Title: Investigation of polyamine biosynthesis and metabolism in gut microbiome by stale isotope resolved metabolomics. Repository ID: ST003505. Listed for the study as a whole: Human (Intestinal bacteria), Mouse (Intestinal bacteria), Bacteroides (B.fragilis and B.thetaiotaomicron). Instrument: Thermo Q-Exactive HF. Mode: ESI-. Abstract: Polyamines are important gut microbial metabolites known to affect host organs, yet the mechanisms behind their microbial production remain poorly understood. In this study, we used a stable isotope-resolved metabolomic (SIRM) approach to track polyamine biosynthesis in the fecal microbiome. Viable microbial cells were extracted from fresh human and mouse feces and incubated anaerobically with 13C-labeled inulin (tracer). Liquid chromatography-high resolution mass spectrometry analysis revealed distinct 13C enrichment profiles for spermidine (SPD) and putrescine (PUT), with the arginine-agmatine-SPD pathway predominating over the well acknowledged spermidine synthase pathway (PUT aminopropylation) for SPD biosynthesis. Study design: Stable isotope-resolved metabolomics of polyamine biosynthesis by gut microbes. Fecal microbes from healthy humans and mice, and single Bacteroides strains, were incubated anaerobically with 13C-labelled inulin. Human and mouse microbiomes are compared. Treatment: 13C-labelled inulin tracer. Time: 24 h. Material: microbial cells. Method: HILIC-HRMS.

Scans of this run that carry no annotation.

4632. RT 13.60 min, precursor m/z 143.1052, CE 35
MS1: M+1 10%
(67.0940, 2%),
(119.8442, 3%),
(124.9778, 3%),
(143.1053, 100%)

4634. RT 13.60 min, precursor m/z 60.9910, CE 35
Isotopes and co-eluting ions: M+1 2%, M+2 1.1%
(60.9911, 100%)

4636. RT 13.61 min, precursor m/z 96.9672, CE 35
(78.9568, 100%),
(96.9674, 20%)

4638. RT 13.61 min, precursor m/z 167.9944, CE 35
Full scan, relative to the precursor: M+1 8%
(68.9936, 100%)

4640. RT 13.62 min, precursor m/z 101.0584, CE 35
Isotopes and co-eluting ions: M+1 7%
(56.9938, 7%),
(60.9909, 3%),
(101.0585, 100%)

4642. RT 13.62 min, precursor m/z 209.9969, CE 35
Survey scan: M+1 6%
(68.9936, 100%),
(89.9858, 12%),
(104.9934, 21%),
(112.9348, 62%),
(115.0494, 12%),
(121.0270, 24%),
(122.0224, 28%),
(142.9909, 15%),
(162.8051, 13%),
(166.0518, 55%),
(166.9912, 28%),
(167.1418, 15%),
(170.9852, 23%)

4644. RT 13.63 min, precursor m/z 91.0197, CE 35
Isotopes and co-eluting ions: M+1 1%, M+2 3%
(59.9653, 5%),
(74.9886, 100%),
(75.9600, 5%),
(75.9882, 4%),
(91.0198, 27%)

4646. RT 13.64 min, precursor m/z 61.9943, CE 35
(60.9911, 100%),
(61.9863, 45%)

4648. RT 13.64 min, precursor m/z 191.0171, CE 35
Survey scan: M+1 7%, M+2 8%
(57.0325, 5%),
(73.0273, 8%),
(75.0428, 5%),
(85.0272, 30%),
(87.0065, 37%),
(111.0064, 100%),
(112.0100, 6%),
(117.0169, 3%),
(120.0431, 4%),
(129.0169, 10%),
(154.9960, 4%),
(173.0063, 8%),
(191.0170, 13%)

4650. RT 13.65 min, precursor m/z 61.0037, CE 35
(60.9911, 100%)

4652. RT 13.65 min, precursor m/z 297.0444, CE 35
(74.9884, 3%),
(80.9627, 4%),
(92.9988, 4%),
(146.0432, 4%),
(149.0071, 97%),
(150.0073, 5%),
(223.0257, 4%),
(264.9822, 55%),
(265.9827, 11%),
(281.0133, 26%),
(282.0138, 7%),
(282.9924, 10%),
(297.0446, 100%)

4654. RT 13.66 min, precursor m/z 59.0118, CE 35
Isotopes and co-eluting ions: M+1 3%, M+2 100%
(57.9736, 1%),
(59.0118, 100%)

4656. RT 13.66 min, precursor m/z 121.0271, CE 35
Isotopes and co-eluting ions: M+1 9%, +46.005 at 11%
(93.0323, 100%),
(94.0356, 6%),
(121.0271, 39%)

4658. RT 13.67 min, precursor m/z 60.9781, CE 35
(60.9911, 100%)

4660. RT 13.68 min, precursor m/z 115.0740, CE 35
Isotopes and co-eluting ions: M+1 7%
(59.0117, 1%),
(71.0117, 17%),
(83.0116, 28%),
(115.0741, 100%)

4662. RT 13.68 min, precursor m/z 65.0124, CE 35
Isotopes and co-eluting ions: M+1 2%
(63.9906, 1%),
(64.0047, 1%),
(65.0124, 100%)

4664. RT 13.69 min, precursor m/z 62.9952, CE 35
(61.9863, 100%),
(62.9953, 8%)

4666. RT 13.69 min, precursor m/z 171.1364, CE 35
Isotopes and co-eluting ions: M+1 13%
(78.9567, 1%),
(88.9679, 3%),
(99.9235, 2%),
(127.0741, 8%),
(131.0800, 1%),
(171.1365, 100%)

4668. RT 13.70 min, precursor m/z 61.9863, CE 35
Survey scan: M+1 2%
(60.9911, 100%),
(61.9863, 50%)

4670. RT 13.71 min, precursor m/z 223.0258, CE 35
(74.9885, 3%),
(92.9990, 5%),
(149.0071, 4%),
(206.9949, 3%),
(223.0258, 100%)

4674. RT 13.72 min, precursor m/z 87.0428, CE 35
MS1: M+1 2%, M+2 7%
(53.9735, 1%),
(71.9507, 1%),
(78.0853, 1%),
(87.0429, 100%)

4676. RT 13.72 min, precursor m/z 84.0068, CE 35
(51.5266, 95%),
(52.2720, 92%),
(84.0065, 100%)

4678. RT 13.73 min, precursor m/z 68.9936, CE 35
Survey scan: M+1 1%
(68.0121, 2%),
(68.9936, 100%)

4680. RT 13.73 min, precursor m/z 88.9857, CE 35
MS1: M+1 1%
(59.0116, 4%),
(60.9911, 100%),
(73.0092, 5%),
(88.9858, 70%)

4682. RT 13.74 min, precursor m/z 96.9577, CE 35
(78.9568, 100%),
(96.9578, 27%)

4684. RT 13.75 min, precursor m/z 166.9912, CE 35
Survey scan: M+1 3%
(68.9936, 100%),
(166.9912, 4%)

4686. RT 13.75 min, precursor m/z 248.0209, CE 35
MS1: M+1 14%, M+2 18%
(73.0274, 32%),
(75.0430, 38%),
(82.0640, 100%),
(83.0671, 6%),
(100.0381, 17%),
(115.0012, 10%),
(126.0537, 73%),
(127.0569, 6%),
(133.0118, 21%),
(133.0844, 6%),
(137.0219, 8%),
(160.0411, 9%),
(170.0431, 7%),
(175.0741, 13%),
(204.0310, 14%),
(219.1726, 7%),
(229.1635, 6%),
(230.1681, 9%)

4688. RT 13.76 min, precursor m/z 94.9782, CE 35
(76.9678, 65%),
(77.9672, 3%),
(94.9783, 100%)

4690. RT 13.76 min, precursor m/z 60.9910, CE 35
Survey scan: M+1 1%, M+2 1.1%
(60.9911, 100%)

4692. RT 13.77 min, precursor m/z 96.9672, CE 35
(78.9568, 100%),
(96.9674, 20%)

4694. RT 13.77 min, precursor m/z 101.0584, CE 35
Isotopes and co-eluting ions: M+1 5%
(56.9938, 6%),
(60.9910, 3%),
(61.9863, 1%),
(101.0584, 100%)

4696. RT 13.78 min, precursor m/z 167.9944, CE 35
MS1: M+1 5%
(68.9936, 100%),
(69.9969, 3%)

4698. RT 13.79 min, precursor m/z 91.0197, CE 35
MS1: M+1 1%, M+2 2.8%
(59.9652, 4%),
(74.9886, 100%),
(75.9600, 5%),
(75.9881, 4%),
(91.0198, 26%)

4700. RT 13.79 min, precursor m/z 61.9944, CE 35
(60.9911, 100%),
(61.9863, 46%)

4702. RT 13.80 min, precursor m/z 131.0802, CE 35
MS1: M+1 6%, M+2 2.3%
(87.0429, 1%),
(88.0381, 5%),
(113.0696, 1%),
(115.0015, 1%),
(131.0802, 100%)

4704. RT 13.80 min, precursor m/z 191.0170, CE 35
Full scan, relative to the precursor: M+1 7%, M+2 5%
(57.0326, 5%),
(73.0273, 8%),
(75.0429, 3%),
(85.0273, 34%),
(87.0065, 43%),
(111.0064, 100%),
(112.0098, 7%),
(120.0431, 5%),
(121.0270, 3%),
(129.0169, 18%),
(147.0275, 4%),
(173.0067, 5%),
(191.0172, 15%)

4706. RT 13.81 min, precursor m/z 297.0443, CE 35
(74.9886, 4%),
(92.9988, 5%),
(149.0071, 100%),
(150.0069, 7%),
(223.0247, 6%),
(264.9821, 59%),
(265.9821, 12%),
(281.0134, 32%),
(282.0146, 5%),
(282.9919, 10%),
(297.0444, 93%)

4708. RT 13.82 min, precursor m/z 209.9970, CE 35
(64.0473, 11%),
(68.9936, 100%),
(104.9933, 61%),
(112.9349, 47%),
(121.0271, 63%),
(138.9853, 21%),
(140.1033, 12%),
(142.9900, 26%),
(166.0522, 51%),
(166.9915, 59%),
(170.9852, 20%),
(203.0360, 12%)

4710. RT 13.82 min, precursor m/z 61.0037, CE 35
(60.9911, 100%)

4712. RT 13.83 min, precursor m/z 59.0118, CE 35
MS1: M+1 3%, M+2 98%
(57.9737, 1%),
(59.0118, 100%)

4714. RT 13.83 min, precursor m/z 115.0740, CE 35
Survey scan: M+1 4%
(59.0117, 2%),
(71.0117, 15%),
(71.0478, 1%),
(76.8806, 1%),
(83.0116, 22%),
(115.0741, 100%)

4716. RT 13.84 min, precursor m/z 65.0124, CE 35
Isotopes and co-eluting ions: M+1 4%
(63.9905, 1%),
(64.0046, 1%),
(65.0124, 100%)

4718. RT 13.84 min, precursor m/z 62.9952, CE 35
(61.9863, 100%),
(62.9953, 9%)

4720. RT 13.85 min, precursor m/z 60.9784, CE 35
(60.9911, 100%)

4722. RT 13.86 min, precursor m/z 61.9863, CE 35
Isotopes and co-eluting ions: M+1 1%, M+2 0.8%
(53.0423, 2%),
(61.9863, 100%)

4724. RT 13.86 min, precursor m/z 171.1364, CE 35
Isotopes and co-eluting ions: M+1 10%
(60.9732, 3%),
(80.9629, 9%),
(88.9680, 56%),
(90.9837, 14%),
(99.9232, 2%),
(127.0739, 8%),
(131.0801, 2%),
(171.1365, 100%)

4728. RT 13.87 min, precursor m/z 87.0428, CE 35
(52.9198, 1%),
(53.0025, 1%),
(77.8718, 1%),
(84.1065, 1%),
(87.0429, 100%)

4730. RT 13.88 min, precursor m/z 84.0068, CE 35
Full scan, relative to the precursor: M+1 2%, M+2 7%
(57.0323, 73%),
(57.9914, 100%)

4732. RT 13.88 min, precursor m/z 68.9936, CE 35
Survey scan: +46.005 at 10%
(68.0118, 1%),
(68.9936, 100%)

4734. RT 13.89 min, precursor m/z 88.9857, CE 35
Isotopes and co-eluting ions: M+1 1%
(60.9733, 17%),
(60.9911, 100%),
(88.9858, 69%)

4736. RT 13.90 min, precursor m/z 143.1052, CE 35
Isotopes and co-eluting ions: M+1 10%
(78.9979, 1%),
(83.0115, 1%),
(99.0429, 1%),
(99.0796, 1%),
(99.9233, 4%),
(111.0819, 1%),
(143.1053, 100%)

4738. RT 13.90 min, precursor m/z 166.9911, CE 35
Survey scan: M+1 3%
(68.9936, 100%),
(166.9912, 6%)

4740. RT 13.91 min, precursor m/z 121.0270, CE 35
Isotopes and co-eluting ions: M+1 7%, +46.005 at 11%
(93.0323, 100%),
(94.0356, 7%),
(121.0271, 41%)

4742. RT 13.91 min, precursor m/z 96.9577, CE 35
(78.9568, 100%),
(96.9578, 26%)

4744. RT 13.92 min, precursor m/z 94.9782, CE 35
(76.9678, 43%),
(77.9673, 2%),
(94.9783, 100%)

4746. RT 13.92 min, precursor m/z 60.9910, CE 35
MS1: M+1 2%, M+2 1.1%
(60.9911, 100%)

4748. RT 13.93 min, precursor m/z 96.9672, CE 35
(78.9568, 100%),
(96.9674, 21%)

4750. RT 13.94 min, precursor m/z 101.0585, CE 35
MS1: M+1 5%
(56.9939, 6%),
(60.9909, 2%),
(61.9861, 1%),
(101.0585, 100%)

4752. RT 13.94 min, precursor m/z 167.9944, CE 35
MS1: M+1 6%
(68.9936, 100%)

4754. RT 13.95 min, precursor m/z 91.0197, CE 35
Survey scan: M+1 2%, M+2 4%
(59.9652, 6%),
(74.9886, 100%),
(75.9599, 5%),
(75.9882, 4%),
(91.0198, 31%)

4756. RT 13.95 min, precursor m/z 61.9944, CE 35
(60.9911, 100%),
(61.9863, 51%)

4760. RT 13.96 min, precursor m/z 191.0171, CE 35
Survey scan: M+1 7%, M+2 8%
(57.0326, 5%),
(73.0273, 7%),
(75.0430, 5%),
(85.0272, 30%),
(87.0065, 43%),
(111.0064, 100%),
(112.0097, 7%),
(120.0430, 5%),
(121.0273, 4%),
(129.0168, 9%),
(173.0069, 4%),
(191.0171, 14%)

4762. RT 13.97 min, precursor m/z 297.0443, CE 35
(74.9885, 3%),
(92.9987, 4%),
(149.0071, 91%),
(150.0066, 8%),
(223.0240, 5%),
(264.9821, 54%),
(265.9818, 9%),
(281.0134, 26%),
(282.0137, 6%),
(282.9926, 9%),
(297.0446, 100%)

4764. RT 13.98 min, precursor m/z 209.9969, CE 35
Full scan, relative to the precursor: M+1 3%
(68.9935, 100%),
(90.1097, 17%),
(90.9836, 33%),
(104.9938, 31%),
(112.9352, 34%),
(117.0081, 23%),
(121.0280, 21%),
(122.0220, 28%),
(138.9852, 33%),
(142.9899, 36%),
(166.0517, 72%),
(166.9917, 45%),
(170.9841, 25%),
(206.7881, 19%)

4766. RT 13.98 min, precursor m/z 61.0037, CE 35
(60.9911, 100%)

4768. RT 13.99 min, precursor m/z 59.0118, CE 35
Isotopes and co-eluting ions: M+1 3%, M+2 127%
(57.9737, 1%),
(59.0118, 100%)

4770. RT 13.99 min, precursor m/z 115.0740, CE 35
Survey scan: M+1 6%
(59.0116, 1%),
(71.0117, 16%),
(72.0151, 1%),
(83.0116, 24%),
(84.0149, 1%),
(115.0741, 100%)

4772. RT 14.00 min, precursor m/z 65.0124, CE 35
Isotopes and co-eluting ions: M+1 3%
(63.9905, 1%),
(64.0046, 1%),
(65.0124, 100%)

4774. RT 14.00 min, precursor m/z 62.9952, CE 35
(61.9863, 100%),
(62.9953, 9%)

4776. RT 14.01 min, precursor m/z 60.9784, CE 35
(60.9911, 100%)

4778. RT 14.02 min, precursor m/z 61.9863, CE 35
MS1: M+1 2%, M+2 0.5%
(60.9911, 100%),
(61.9863, 57%)

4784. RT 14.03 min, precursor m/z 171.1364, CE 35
(60.9730, 3%),
(80.9629, 18%),
(88.9680, 100%),
(90.9836, 22%),
(127.0741, 4%),
(171.1365, 61%)

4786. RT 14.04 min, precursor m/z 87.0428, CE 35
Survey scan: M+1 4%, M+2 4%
(50.9077, 1%),
(72.9170, 1%),
(87.0429, 100%)

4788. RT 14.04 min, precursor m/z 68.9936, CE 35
(68.0122, 1%),
(68.9936, 100%)
